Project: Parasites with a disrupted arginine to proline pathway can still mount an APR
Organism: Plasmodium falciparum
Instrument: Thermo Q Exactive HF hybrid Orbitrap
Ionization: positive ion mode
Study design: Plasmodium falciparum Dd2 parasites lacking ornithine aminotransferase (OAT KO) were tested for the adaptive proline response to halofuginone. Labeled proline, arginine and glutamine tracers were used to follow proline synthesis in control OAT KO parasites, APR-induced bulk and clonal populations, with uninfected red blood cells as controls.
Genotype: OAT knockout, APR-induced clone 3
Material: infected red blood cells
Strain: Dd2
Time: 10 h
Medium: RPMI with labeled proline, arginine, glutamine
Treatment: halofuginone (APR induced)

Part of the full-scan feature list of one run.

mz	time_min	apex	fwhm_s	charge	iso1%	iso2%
97.969	13.42	6.3e5	2	-	-	-
139.963	13.42	4.2e5	4	-	-	-
143.959	13.42	4.2e5	3	-	-	-
100.076	13.43	3.0e6	2	-	-	-
124.087	13.43	4.5e5	3	-	-	-
199.189	13.44	4.7e5	2	-	-	-
216.085	13.45	1.6e6	6	-	-	-
167.013	13.45	4.1e5	1	-	-	-
129.139	13.45	4.9e5	2	-	-	-
130.159	13.47	7.9e5	1	-	-	-
84.960	13.47	5.9e5	6	-	-	-
118.065	13.47	5.3e5	1	-	-	-
184.986	13.47	8.6e5	1	-	-	-
146.980	13.47	6.6e5	2	-	-	-
143.959	13.47	3.9e5	1	-	-	-
124.087	13.49	4.2e5	3	-	-	-
144.982	13.50	1.6e6	3	-	-	-
74.096	13.50	1.5e6	3	-	-	-
130.159	13.50	8.3e5	3	-	-	-
125.986	13.50	1.4e6	7	-	-	-
172.133	13.50	1.2e6	64	-	-	-
167.013	13.50	5.5e5	2	-	-	-
129.139	13.50	4.8e5	4	-	-	-
100.076	13.51	2.9e6	4	-	-	-
184.986	13.51	1.3e6	3	1	5	-
113.964	13.51	1.0e6	3	-	-	-
287.888	13.51	8.6e5	1	-	-	-
139.963	13.51	6.1e5	1	-	-	-
138.995	13.51	4.3e5	4	-	-	-
197.173	13.51	4.0e5	5	-	-	-
130.159	13.53	7.7e5	1	-	-	-
141.000	13.53	8.1e5	2	-	-	-
139.963	13.54	5.2e5	1	-	-	-
144.982	13.54	1.8e6	4	-	-	-
187.225	13.54	1.7e6	4	-	-	-
146.980	13.54	8.5e5	4	1	5	-
186.981	13.54	4.6e5	5	1	6	-
130.159	13.54	8.0e5	1	-	-	-
167.013	13.55	4.8e5	2	-	-	-
74.096	13.56	1.4e6	7	-	-	-
124.087	13.56	4.3e5	7	-	-	-
118.065	13.57	5.1e5	1	-	-	-
167.013	13.57	4.7e5	2	-	-	-
180.990	13.57	4.3e5	7	-	-	-
144.982	13.57	2.0e6	3	-	-	-
159.969	13.57	1.7e6	2	1	4	-
113.964	13.57	9.9e5	5	1	3	-
146.980	13.57	9.3e5	4	-	-	-
140.962	13.57	3.7e5	9	1	4	88
158.027	13.58	2.8e6	6	-	-	-
216.085	13.58	1.8e6	11	-	-	-
141.000	13.58	9.4e5	3	-	-	-
139.963	13.58	6.4e5	6	1	5	10
97.969	13.58	9.3e5	8	1	3	3
167.013	13.59	3.9e5	1	-	-	-
196.170	13.60	3.1e6	54	-	-	-
159.969	13.60	1.5e6	1	-	-	-
118.086	13.60	1.1e6	1	-	-	-
130.159	13.60	8.2e5	1	-	-	-
84.960	13.61	5.8e5	5	-	-	-
141.000	13.61	8.7e5	4	-	-	-
100.076	13.62	2.8e6	1	-	-	-
197.173	13.62	4.3e5	5	-	-	-
102.128	13.62	5.4e5	2	-	-	-
144.982	13.63	1.5e6	2	-	-	-
118.086	13.63	1.2e6	2	-	-	-
184.986	13.63	7.7e5	2	-	-	-
146.980	13.63	7.3e5	3	-	-	-
118.065	13.63	5.8e5	1	-	-	-
184.986	13.65	7.5e5	2	-	-	-
197.173	13.65	3.9e5	7	-	-	-
118.086	13.65	1.2e6	3	-	-	-
167.013	13.65	4.9e5	6	-	-	-
130.159	13.66	7.6e5	1	-	-	-
84.960	13.66	5.6e5	4	-	-	-
144.982	13.66	1.4e6	3	-	-	-
159.969	13.67	1.3e6	5	-	-	-
113.964	13.67	6.3e5	2	1	4	-
97.969	13.67	5.9e5	3	-	-	-
139.963	13.67	4.7e5	3	-	-	-
118.065	13.67	5.3e5	1	-	-	-
129.139	13.67	4.2e5	4	-	-	-
187.225	13.68	1.8e6	3	-	-	-
125.986	13.68	1.4e6	8	-	-	-
146.980	13.68	6.8e5	10	-	-	-
102.128	13.68	5.1e5	4	-	-	-
74.096	13.68	1.5e6	2	-	-	-
118.065	13.69	5.9e5	2	-	-	-
143.959	13.69	4.1e5	6	-	-	-
97.969	13.70	5.3e5	4	-	-	-
100.076	13.70	2.8e6	1	-	-	-
113.964	13.70	6.1e5	4	-	-	-
74.096	13.71	1.3e6	2	-	-	-
118.086	13.71	1.2e6	3	-	-	-
184.986	13.71	6.4e5	5	-	-	-
129.102	13.71	4.8e5	6	1	6	-
167.013	13.71	4.8e5	5	-	-	-
139.963	13.71	3.9e5	7	-	-	-
102.128	13.71	5.4e5	1	-	-	-
102.128	13.73	5.0e5	1	-	-	-
